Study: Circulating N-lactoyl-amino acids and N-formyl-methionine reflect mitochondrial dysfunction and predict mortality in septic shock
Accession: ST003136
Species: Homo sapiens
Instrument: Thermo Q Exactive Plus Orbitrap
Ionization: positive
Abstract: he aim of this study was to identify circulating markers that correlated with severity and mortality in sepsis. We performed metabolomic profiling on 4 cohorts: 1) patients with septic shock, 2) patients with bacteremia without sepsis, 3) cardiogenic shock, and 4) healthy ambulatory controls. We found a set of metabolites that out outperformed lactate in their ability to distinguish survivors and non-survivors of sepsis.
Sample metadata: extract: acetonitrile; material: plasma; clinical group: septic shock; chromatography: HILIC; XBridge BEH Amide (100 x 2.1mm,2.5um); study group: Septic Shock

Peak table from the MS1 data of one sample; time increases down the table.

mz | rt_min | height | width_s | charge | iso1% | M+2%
87.055 | 5.10 | 6.3e4 | 21 | - | - | -
895.922 | 5.10 | 6.3e4 | 14 | - | - | -
165.055 | 5.12 | 6.0e5 | 12 | 1 | 13 | -
416.264 | 5.12 | 4.8e5 | 8 | 1 | 22 | -
240.095 | 5.12 | 4.8e5 | 5 | - | - | -
264.570 | 5.12 | 3.9e5 | 7 | - | - | -
110.071 | 5.12 | 3.7e5 | 8 | - | - | -
261.088 | 5.12 | 3.5e5 | 8 | - | - | -
114.055 | 5.12 | 3.1e5 | 13 | - | - | -
201.098 | 5.12 | 2.7e5 | 7 | - | - | -
126.066 | 5.12 | 2.4e5 | 9 | - | - | -
403.142 | 5.12 | 2.2e5 | 14 | - | - | -
111.092 | 5.12 | 2.2e5 | 6 | - | - | -
333.144 | 5.12 | 2.1e5 | 7 | - | - | -
243.095 | 5.12 | 2.1e5 | 5 | - | - | -
390.105 | 5.12 | 1.9e5 | 16 | - | - | -
217.093 | 5.12 | 1.8e5 | 7 | - | - | -
497.125 | 5.12 | 1.7e5 | 8 | - | - | -
466.197 | 5.12 | 1.5e5 | 6 | - | - | -
168.077 | 5.12 | 1.5e5 | 5 | - | - | -
110.084 | 5.12 | 1.4e5 | 6 | - | - | -
99.066 | 5.12 | 1.4e5 | 13 | - | - | -
786.599 | 5.12 | 1.3e5 | 20 | 1 | 42 | -
242.575 | 5.12 | 1.2e5 | 5 | - | - | -
128.082 | 5.12 | 1.1e5 | 9 | - | - | -
626.353 | 5.12 | 1.1e5 | 5 | - | - | -
155.081 | 5.12 | 1.0e5 | 6 | - | - | -
109.076 | 5.12 | 1.0e5 | 6 | - | - | -
784.582 | 5.12 | 9.9e4 | 13 | - | - | -
480.205 | 5.12 | 9.2e4 | 10 | - | - | -
194.102 | 5.12 | 8.2e4 | 16 | - | - | -
115.087 | 5.12 | 8.0e4 | 14 | - | - | -
136.062 | 5.12 | 6.8e4 | 21 | - | - | -
167.090 | 5.12 | 5.4e4 | 12 | - | - | -
80.948 | 5.14 | 5.0e5 | 12 | - | - | -
204.087 | 5.14 | 4.7e5 | 7 | - | - | -
87.044 | 5.14 | 3.2e5 | 7 | - | - | -
240.123 | 5.14 | 2.4e5 | 8 | - | - | -
82.945 | 5.14 | 2.2e5 | 12 | - | - | -
155.043 | 5.14 | 2.0e5 | 5 | - | - | -
591.314 | 5.14 | 1.5e5 | 8 | - | - | -
201.087 | 5.14 | 1.4e5 | 6 | - | - | -
339.038 | 5.14 | 1.3e5 | 13 | - | - | -
126.055 | 5.14 | 1.3e5 | 16 | - | - | -
119.049 | 5.14 | 1.2e5 | 10 | - | - | -
99.044 | 5.14 | 1.2e5 | 7 | - | - | -
82.052 | 5.14 | 1.1e5 | 19 | - | - | -
300.130 | 5.14 | 9.8e4 | 5 | - | - | -
241.079 | 5.14 | 8.2e4 | 6 | - | - | -
386.146 | 5.14 | 7.3e4 | 10 | - | - | -
119.016 | 5.16 | 7.0e5 | 7 | - | - | -
150.077 | 5.16 | 5.6e5 | 7 | - | - | -
115.050 | 5.16 | 5.6e5 | 6 | - | - | -
81.045 | 5.16 | 4.8e5 | 13 | - | - | -
133.061 | 5.16 | 4.6e5 | 6 | - | - | -
185.092 | 5.16 | 3.2e5 | 7 | - | - | -
186.076 | 5.16 | 1.6e5 | 7 | - | - | -
238.074 | 5.16 | 1.3e5 | 10 | - | - | -
221.113 | 5.16 | 1.3e5 | 5 | - | - | -
283.116 | 5.16 | 1.1e5 | 10 | - | - | -
160.043 | 5.16 | 9.6e4 | 5 | - | - | -
337.142 | 5.16 | 7.7e4 | 14 | - | - | -
299.139 | 5.16 | 6.8e4 | 6 | - | - | -
161.092 | 5.17 | 9.8e5 | 7 | - | - | -
85.028 | 5.17 | 9.2e5 | 8 | - | - | -
150.058 | 5.17 | 7.8e5 | 10 | - | - | -
136.076 | 5.17 | 6.9e5 | 13 | - | - | -
454.601 | 5.17 | 5.6e5 | 8 | 2 | 39 | -
162.076 | 5.17 | 5.2e5 | 13 | - | - | -
89.042 | 5.17 | 4.8e5 | 8 | - | - | -
436.035 | 5.17 | 4.7e5 | 6 | - | - | -
479.202 | 5.17 | 4.6e5 | 10 | - | - | -
213.123 | 5.17 | 4.5e5 | 14 | - | - | -
184.072 | 5.17 | 4.2e5 | 8 | - | - | -
120.081 | 5.17 | 4.1e5 | 12 | - | - | -
334.093 | 5.17 | 3.9e5 | 7 | - | - | -
271.578 | 5.17 | 3.7e5 | 6 | - | - | -
151.070 | 5.17 | 3.6e5 | 8 | - | - | -
130.050 | 5.17 | 3.6e5 | 16 | - | - | -
97.028 | 5.17 | 3.4e5 | 8 | - | - | -
127.039 | 5.17 | 3.4e5 | 9 | - | - | -
212.064 | 5.17 | 3.2e5 | 6 | - | - | -
163.060 | 5.17 | 2.9e5 | 9 | - | - | -
158.058 | 5.17 | 2.7e5 | 12 | - | - | -
183.084 | 5.17 | 2.7e5 | 13 | - | - | -
177.033 | 5.17 | 2.6e5 | 7 | - | - | -
201.044 | 5.17 | 2.5e5 | 12 | - | - | -
340.113 | 5.17 | 2.2e5 | 7 | - | - | -
133.032 | 5.17 | 2.2e5 | 12 | - | - | -
205.137 | 5.17 | 2.0e5 | 7 | - | - | -
517.242 | 5.17 | 1.8e5 | 5 | - | - | -
239.106 | 5.17 | 1.8e5 | 10 | - | - | -
102.045 | 5.17 | 1.7e5 | 9 | - | - | -
586.358 | 5.17 | 1.7e5 | 6 | - | - | -
169.080 | 5.17 | 1.6e5 | 8 | - | - | -
203.114 | 5.17 | 1.5e5 | 7 | - | - | -
184.133 | 5.17 | 1.4e5 | 6 | - | - | -
293.098 | 5.17 | 1.4e5 | 6 | - | - | -
365.105 | 5.17 | 1.4e5 | 12 | - | - | -
109.029 | 5.17 | 1.3e5 | 9 | - | - | -
477.186 | 5.17 | 1.2e5 | 10 | - | - | -
104.053 | 5.17 | 1.2e5 | 9 | - | - | -
438.588 | 5.17 | 1.2e5 | 10 | - | - | -
175.071 | 5.17 | 1.1e5 | 7 | - | - | -
101.006 | 5.17 | 1.1e5 | 5 | - | - | -
96.044 | 5.17 | 1.1e5 | 20 | - | - | -
203.069 | 5.17 | 1.0e5 | 8 | - | - | -
160.060 | 5.17 | 1.0e5 | 8 | - | - | -
539.224 | 5.17 | 9.6e4 | 6 | - | - | -
810.598 | 5.17 | 9.6e4 | 12 | - | - | -
133.097 | 5.17 | 8.8e4 | 19 | - | - | -
127.087 | 5.17 | 6.7e4 | 9 | - | - | -
143.082 | 5.19 | 9.7e5 | 17 | 1 | 9 | -
166.086 | 5.19 | 6.5e5 | 13 | - | - | -
174.112 | 5.19 | 6.2e5 | 6 | - | - | -
317.056 | 5.19 | 5.9e5 | 20 | - | - | -
342.139 | 5.19 | 4.9e5 | 6 | - | - | -
390.248 | 5.19 | 4.6e5 | 6 | - | - | -
225.046 | 5.19 | 4.6e5 | 15 | - | - | -
315.082 | 5.19 | 3.8e5 | 6 | - | - | -
480.088 | 5.19 | 3.3e5 | 6 | - | - | -
168.096 | 5.19 | 2.7e5 | 10 | - | - | -
144.066 | 5.19 | 2.5e5 | 14 | - | - | -
246.145 | 5.19 | 2.1e5 | 5 | - | - | -
175.119 | 5.19 | 2.0e5 | 12 | - | - | -
126.012 | 5.19 | 1.6e5 | 5 | - | - | -
760.583 | 5.19 | 1.3e5 | 16 | - | - | -
358.093 | 5.19 | 1.1e5 | 5 | - | - | -
214.118 | 5.19 | 1.0e5 | 8 | - | - | -
185.103 | 5.19 | 9.5e4 | 5 | - | - | -
390.138 | 5.19 | 9.3e4 | 13 | - | - | -
153.066 | 5.19 | 9.2e4 | 29 | - | - | -
152.071 | 5.19 | 8.5e4 | 8 | - | - | -
207.066 | 5.19 | 8.5e4 | 9 | - | - | -
194.048 | 5.19 | 7.7e4 | 8 | - | - | -
409.112 | 5.19 | 5.7e4 | 6 | - | - | -
132.066 | 5.21 | 4.7e5 | 6 | - | - | -
514.104 | 5.21 | 3.8e5 | 6 | - | - | -
301.118 | 5.21 | 3.2e5 | 13 | - | - | -
257.074 | 5.21 | 2.7e5 | 6 | - | - | -
180.069 | 5.21 | 2.2e5 | 7 | - | - | -
254.088 | 5.21 | 1.9e5 | 7 | - | - | -
188.092 | 5.21 | 1.9e5 | 8 | - | - | -
163.042 | 5.21 | 1.7e5 | 6 | - | - | -
209.065 | 5.21 | 1.7e5 | 5 | - | - | -
269.074 | 5.21 | 1.7e5 | 6 | - | - | -
203.102 | 5.21 | 1.6e5 | 12 | - | - | -
218.139 | 5.21 | 1.3e5 | 6 | - | - | -
150.086 | 5.21 | 8.1e4 | 13 | - | - | -
100.039 | 5.21 | 6.1e4 | 14 | - | - | -
217.107 | 5.21 | 5.5e4 | 12 | - | - | -
344.134 | 5.23 | 8.8e5 | 5 | - | - | -
259.005 | 5.23 | 6.4e5 | 5 | - | - | -
277.089 | 5.23 | 6.4e5 | 6 | - | - | -
197.053 | 5.23 | 6.3e5 | 6 | - | - | -
230.096 | 5.23 | 6.2e5 | 5 | - | - | -
179.043 | 5.23 | 5.7e5 | 5 | - | - | -
179.048 | 5.23 | 5.4e5 | 5 | - | - | -
80.049 | 5.23 | 5.3e5 | 35 | - | - | -
350.154 | 5.23 | 4.8e5 | 5 | - | - | -
194.118 | 5.23 | 4.3e5 | 25 | - | - | -
758.194 | 5.23 | 3.8e5 | 5 | 1 | 37 | -
302.969 | 5.23 | 3.3e5 | 5 | - | - | -
147.113 | 5.23 | 3.1e5 | 11 | - | - | -
269.136 | 5.23 | 2.8e5 | 6 | - | - | -
142.086 | 5.23 | 2.6e5 | 7 | - | - | -
330.118 | 5.23 | 2.6e5 | 5 | - | - | -
122.071 | 5.23 | 2.5e5 | 28 | - | - | -
228.084 | 5.23 | 2.2e5 | 6 | - | - | -
285.117 | 5.23 | 1.8e5 | 8 | - | - | -
363.068 | 5.23 | 1.5e5 | 8 | - | - | -
283.140 | 5.23 | 1.3e5 | 6 | - | - | -
112.059 | 5.23 | 1.1e5 | 15 | - | - | -
97.040 | 5.23 | 1.0e5 | 22 | - | - | -
276.070 | 5.23 | 9.6e4 | 6 | - | - | -
388.233 | 5.23 | 8.9e4 | 5 | - | - | -
418.280 | 5.23 | 8.9e4 | 5 | - | - | -
101.071 | 5.23 | 8.3e4 | 26 | - | - | -
330.098 | 5.23 | 5.5e4 | 7 | - | - | -
172.097 | 5.23 | 5.2e4 | 8 | - | - | -
132.077 | 5.25 | 8.5e5 | 6 | - | - | -
348.129 | 5.25 | 6.9e5 | 5 | 1 | 10 | -
366.116 | 5.25 | 6.3e5 | 5 | - | - | -
413.141 | 5.25 | 5.8e5 | 5 | - | - | -
189.123 | 5.25 | 5.0e5 | 6 | - | - | -
156.077 | 5.25 | 3.7e5 | 19 | - | - | -
252.078 | 5.25 | 3.7e5 | 5 | 1 | 17 | -
372.136 | 5.25 | 3.6e5 | 4 | - | - | -
191.103 | 5.25 | 3.1e5 | 6 | - | - | -
202.082 | 5.25 | 2.9e5 | 5 | - | - | -
271.092 | 5.25 | 2.6e5 | 6 | - | - | -
416.142 | 5.25 | 2.4e5 | 8 | - | - | -
270.958 | 5.25 | 1.9e5 | 5 | - | - | -
202.068 | 5.25 | 1.7e5 | 10 | - | - | -
430.161 | 5.25 | 1.5e5 | 10 | - | - | -
254.100 | 5.25 | 1.3e5 | 6 | - | - | -
309.130 | 5.25 | 1.0e5 | 6 | - | - | -
258.108 | 5.25 | 9.8e4 | 6 | - | - | -
110.060 | 5.25 | 8.4e4 | 10 | - | - | -
224.095 | 5.25 | 7.8e4 | 19 | - | - | -
210.073 | 5.25 | 6.2e4 | 5 | - | - | -
289.071 | 5.25 | 5.6e4 | 7 | - | - | -
159.113 | 5.25 | 5.2e4 | 11 | - | - | -
308.141 | 5.27 | 6.5e5 | 6 | - | - | -
286.159 | 5.27 | 6.1e5 | 5 | - | - | -
265.105 | 5.27 | 3.8e5 | 7 | - | - | -
302.142 | 5.27 | 3.2e5 | 6 | - | - | -
205.119 | 5.27 | 2.5e5 | 8 | - | - | -
280.090 | 5.27 | 2.4e5 | 5 | - | - | -
246.091 | 5.27 | 2.1e5 | 7 | - | - | -
343.093 | 5.27 | 1.7e5 | 5 | - | - | -
190.107 | 5.27 | 1.4e5 | 12 | - | - | -
249.085 | 5.27 | 1.0e5 | 5 | - | - | -
358.222 | 5.27 | 9.9e4 | 12 | - | - | -
72.044 | 5.27 | 6.2e4 | 14 | - | - | -
208.089 | 5.27 | 5.3e4 | 6 | - | - | -
334.138 | 5.27 | 5.3e4 | 6 | - | - | -
169.036 | 5.29 | 9.8e5 | 5 | - | - | -
306.173 | 5.29 | 3.2e5 | 5 | - | - | -
120.066 | 5.29 | 2.3e5 | 8 | - | - | -
307.026 | 5.29 | 2.1e5 | 7 | - | - | -
280.165 | 5.29 | 2.0e5 | 6 | - | - | -
191.017 | 5.29 | 1.8e5 | 5 | - | - | -
313.046 | 5.29 | 1.3e5 | 7 | - | - | -
208.100 | 5.29 | 1.1e5 | 12 | - | - | -
76.076 | 5.29 | 7.6e4 | 7 | - | - | -
233.063 | 5.31 | 9.0e5 | 5 | - | - | -
212.999 | 5.31 | 8.6e5 | 6 | - | - | -
134.081 | 5.31 | 5.3e5 | 12 | - | - | -
309.101 | 5.31 | 4.8e5 | 6 | 1 | 14 | -
381.027 | 5.31 | 4.0e5 | 5 | - | - | -
227.128 | 5.31 | 3.7e5 | 5 | - | - | -
295.129 | 5.31 | 3.5e5 | 5 | - | - | -
283.094 | 5.31 | 3.4e5 | 6 | - | - | -
396.039 | 5.31 | 3.1e5 | 5 | - | - | -
403.009 | 5.31 | 3.1e5 | 6 | - | - | -
245.139 | 5.31 | 2.7e5 | 5 | - | - | -
170.092 | 5.31 | 1.6e5 | 18 | - | - | -
262.165 | 5.31 | 1.6e5 | 6 | - | - | -
255.145 | 5.31 | 1.3e5 | 6 | - | - | -
549.056 | 5.31 | 1.1e5 | 5 | - | - | -
167.107 | 5.31 | 9.8e4 | 5 | - | - | -
124.039 | 5.31 | 9.8e4 | 20 | - | - | -
254.026 | 5.31 | 9.5e4 | 5 | - | - | -
453.151 | 5.31 | 8.7e4 | 5 | - | - | -
234.981 | 5.31 | 8.1e4 | 5 | - | - | -
226.155 | 5.31 | 7.7e4 | 6 | - | - | -
592.317 | 5.31 | 7.0e4 | 5 | - | - | -
245.160 | 5.31 | 6.6e4 | 6 | - | - | -
121.101 | 5.31 | 6.5e4 | 5 | - | - | -
318.059 | 5.31 | 6.3e4 | 14 | - | - | -
697.077 | 5.31 | 5.9e4 | 5 | - | - | -
132.115 | 5.31 | 4.9e4 | 5 | - | - | -
252.143 | 5.31 | 4.9e4 | 5 | - | - | -
230.186 | 5.33 | 5.9e5 | 9 | 1 | 15 | -
88.076 | 5.33 | 5.0e5 | 39 | - | - | -
548.291 | 5.33 | 2.1e5 | 5 | - | - | -
239.089 | 5.33 | 2.0e5 | 4 | - | - | -
104.992 | 5.33 | 1.0e5 | 6 | - | - | -
342.191 | 5.33 | 8.8e4 | 6 | - | - | -
175.144 | 5.33 | 7.8e4 | 6 | - | - | -
219.026 | 5.35 | 6.7e5 | 5 | - | - | -
119.073 | 5.35 | 6.7e5 | 6 | - | - | -
117.066 | 5.35 | 4.1e5 | 6 | 1 | 10 | -
225.047 | 5.35 | 3.9e5 | 6 | - | - | -
159.076 | 5.35 | 2.8e5 | 5 | - | - | -
131.082 | 5.35 | 2.3e5 | 5 | - | - | -
93.065 | 5.35 | 2.0e5 | 6 | - | - | -
75.055 | 5.35 | 1.9e5 | 15 | - | - | -
228.973 | 5.35 | 1.8e5 | 5 | - | - | -
96.922 | 5.35 | 1.4e5 | 6 | - | - | -
375.098 | 5.35 | 1.4e5 | 8 | - | - | -
279.048 | 5.35 | 1.2e5 | 4 | - | - | -
160.108 | 5.35 | 9.2e4 | 6 | - | - | -
117.102 | 5.35 | 8.6e4 | 6 | - | - | -
98.071 | 5.35 | 4.9e4 | 10 | - | - | -
160.097 | 5.37 | 4.1e5 | 5 | - | - | -
129.066 | 5.37 | 4.1e5 | 24 | - | - | -
96.927 | 5.37 | 3.7e5 | 4 | - | - | -
230.175 | 5.37 | 2.1e5 | 5 | - | - | -
146.118 | 5.39 | 2.9e5 | 5 | - | - | -
176.128 | 5.39 | 2.1e5 | 5 | - | - | -
266.115 | 5.39 | 1.1e5 | 18 | - | - | -
140.936 | 5.41 | 6.3e5 | 4 | - | - | -
198.052 | 5.41 | 2.3e5 | 5 | - | - | -
179.982 | 5.41 | 2.1e5 | 5 | - | - | -
200.068 | 5.41 | 1.9e5 | 6 | - | - | -
268.142 | 5.41 | 1.8e5 | 5 | - | - | -
414.743 | 5.41 | 1.7e5 | 5 | - | - | -
476.744 | 5.41 | 1.5e5 | 7 | - | - | -
370.753 | 5.41 | 1.4e5 | 5 | - | - | -
191.982 | 5.41 | 1.2e5 | 12 | - | - | -
314.845 | 5.41 | 9.4e4 | 7 | - | - | -
338.832 | 5.41 | 6.7e4 | 5 | - | - | -
796.525 | 5.41 | 6.7e4 | 5 | - | - | -
184.073 | 5.43 | 9.4e5 | 6 | - | - | -
242.079 | 5.43 | 2.8e5 | 8 | - | - | -
182.058 | 5.43 | 2.0e5 | 5 | - | - | -
263.002 | 5.43 | 1.5e5 | 9 | - | - | -
572.741 | 5.43 | 1.3e5 | 7 | - | - | -
138.931 | 5.43 | 1.2e5 | 12 | - | - | -
136.932 | 5.45 | 5.5e5 | 12 | - | - | -
180.966 | 5.45 | 2.9e5 | 14 | - | - | -
214.084 | 5.45 | 2.8e5 | 6 | - | - | -
766.711 | 5.45 | 2.3e5 | 13 | - | - | -
785.702 | 5.45 | 2.0e5 | 5 | - | - | -
510.741 | 5.45 | 1.8e5 | 7 | - | - | -
222.899 | 5.45 | 1.7e5 | 13 | - | - | -
854.658 | 5.45 | 1.7e5 | 6 | - | - | -
336.852 | 5.45 | 1.7e5 | 16 | - | - | -
315.879 | 5.45 | 1.2e5 | 13 | - | - | -
318.878 | 5.47 | 1.0e6 | 12 | - | - | -
530.827 | 5.47 | 9.6e5 | 12 | 1 | 9 | 42
862.714 | 5.47 | 8.6e5 | 6 | 1 | 28 | 88
112.896 | 5.47 | 7.6e5 | 14 | - | - | -
472.785 | 5.47 | 7.1e5 | 14 | - | - | -
414.897 | 5.47 | 7.0e5 | 8 | - | - | -
194.905 | 5.47 | 6.4e5 | 13 | - | - | -
166.951 | 5.47 | 5.7e5 | 14 | - | - | -
276.850 | 5.47 | 5.2e5 | 14 | - | - | -
630.802 | 5.47 | 5.1e5 | 12 | - | - | -
388.860 | 5.47 | 4.8e5 | 12 | - | - | -
804.671 | 5.47 | 4.3e5 | 6 | - | - | -
687.725 | 5.47 | 3.7e5 | 7 | - | - | -
512.874 | 5.47 | 3.6e5 | 8 | - | - | -
586.813 | 5.47 | 3.4e5 | 9 | - | - | -
736.713 | 5.47 | 3.3e5 | 5 | - | - | -
274.910 | 5.47 | 3.1e5 | 16 | - | - | -
256.982 | 5.47 | 3.1e5 | 9 | - | - | -
474.783 | 5.47 | 3.0e5 | 15 | - | - | -
608.717 | 5.47 | 2.9e5 | 14 | - | - | -
513.053 | 5.47 | 2.9e5 | 6 | - | - | -
728.801 | 5.47 | 2.9e5 | 6 | - | - | -
532.806 | 5.47 | 2.8e5 | 7 | - | - | -
632.782 | 5.47 | 2.7e5 | 12 | - | - | -
706.694 | 5.47 | 2.7e5 | 7 | 1 | 53 | 66
570.761 | 5.47 | 2.7e5 | 15 | - | - | -
220.941 | 5.47 | 2.6e5 | 8 | - | - | -
610.850 | 5.47 | 2.6e5 | 7 | - | - | -
514.832 | 5.47 | 2.6e5 | 7 | - | - | -
716.747 | 5.47 | 2.5e5 | 8 | - | - | -
670.736 | 5.47 | 2.5e5 | 13 | - | - | -
670.759 | 5.47 | 2.5e5 | 7 | - | - | -
94.933 | 5.47 | 2.4e5 | 15 | - | - | -
686.727 | 5.47 | 2.3e5 | 5 | - | - | -
617.770 | 5.47 | 2.2e5 | 6 | 1 | 63 | -
806.669 | 5.47 | 2.2e5 | 8 | - | - | -
717.743 | 5.47 | 2.1e5 | 7 | - | - | -
356.855 | 5.47 | 2.1e5 | 13 | - | - | -
834.690 | 5.47 | 2.0e5 | 5 | - | - | -
735.715 | 5.47 | 1.8e5 | 6 | - | - | -
610.716 | 5.47 | 1.8e5 | 13 | - | - | -
902.647 | 5.47 | 1.8e5 | 5 | - | - | -
964.677 | 5.47 | 1.8e5 | 5 | - | - | -
526.772 | 5.47 | 1.8e5 | 14 | - | - | -
588.751 | 5.47 | 1.7e5 | 8 | - | - | -
169.961 | 5.47 | 1.7e5 | 13 | - | - | -
624.749 | 5.47 | 1.7e5 | 13 | - | - | -
123.920 | 5.47 | 1.6e5 | 13 | - | - | -
883.679 | 5.47 | 1.5e5 | 6 | - | - | -
904.639 | 5.47 | 1.5e5 | 10 | - | - | -
572.760 | 5.47 | 1.5e5 | 15 | - | - | -
79.990 | 5.47 | 1.4e5 | 15 | - | - | -
454.832 | 5.47 | 1.2e5 | 7 | - | - | -
514.872 | 5.47 | 1.2e5 | 8 | - | - | -
708.827 | 5.47 | 1.1e5 | 6 | - | - | -
534.843 | 5.47 | 1.0e5 | 5 | - | - | -
784.704 | 5.47 | 9.8e4 | 9 | - | - | -
552.808 | 5.47 | 9.2e4 | 9 | - | - | -
822.778 | 5.49 | 9.7e5 | 6 | 1 | 18 | 62
434.866 | 5.49 | 8.7e5 | 8 | - | - | -
630.823 | 5.49 | 8.6e5 | 6 | - | - | -
584.814 | 5.49 | 7.1e5 | 9 | - | - | -
220.901 | 5.49 | 6.3e5 | 12 | - | - | -
138.919 | 5.49 | 6.2e5 | 17 | - | - | -
960.691 | 5.49 | 5.6e5 | 6 | 1 | 28 | 97
630.780 | 5.49 | 4.6e5 | 14 | - | - | -
488.835 | 5.49 | 4.5e5 | 12 | - | - | -
428.795 | 5.49 | 4.1e5 | 16 | - | - | -
320.876 | 5.49 | 3.6e5 | 7 | - | - | -
920.755 | 5.49 | 3.5e5 | 6 | - | - | -
294.879 | 5.49 | 3.5e5 | 13 | - | - | -
376.825 | 5.49 | 3.4e5 | 13 | - | - | -
922.753 | 5.49 | 3.2e5 | 6 | - | - | -
474.802 | 5.49 | 2.5e5 | 12 | - | - | -
638.738 | 5.49 | 2.5e5 | 7 | - | - | -
469.027 | 5.49 | 2.5e5 | 5 | - | - | -
416.855 | 5.49 | 2.4e5 | 7 | - | - | -
715.747 | 5.49 | 2.2e5 | 8 | - | - | -
416.895 | 5.49 | 2.1e5 | 12 | - | - | -
572.780 | 5.49 | 2.0e5 | 6 | - | - | -
722.726 | 5.49 | 1.8e5 | 9 | - | - | -
432.851 | 5.49 | 1.8e5 | 13 | - | - | -
308.849 | 5.49 | 1.8e5 | 12 | - | - | -
98.926 | 5.49 | 1.8e5 | 17 | - | - | -
236.903 | 5.49 | 1.7e5 | 13 | - | - | -
83.222 | 5.49 | 1.5e5 | 10 | - | - | -
390.858 | 5.49 | 1.5e5 | 12 | - | - | -
310.847 | 5.49 | 1.4e5 | 10 | - | - | -
276.868 | 5.49 | 1.0e5 | 13 | - | - | -
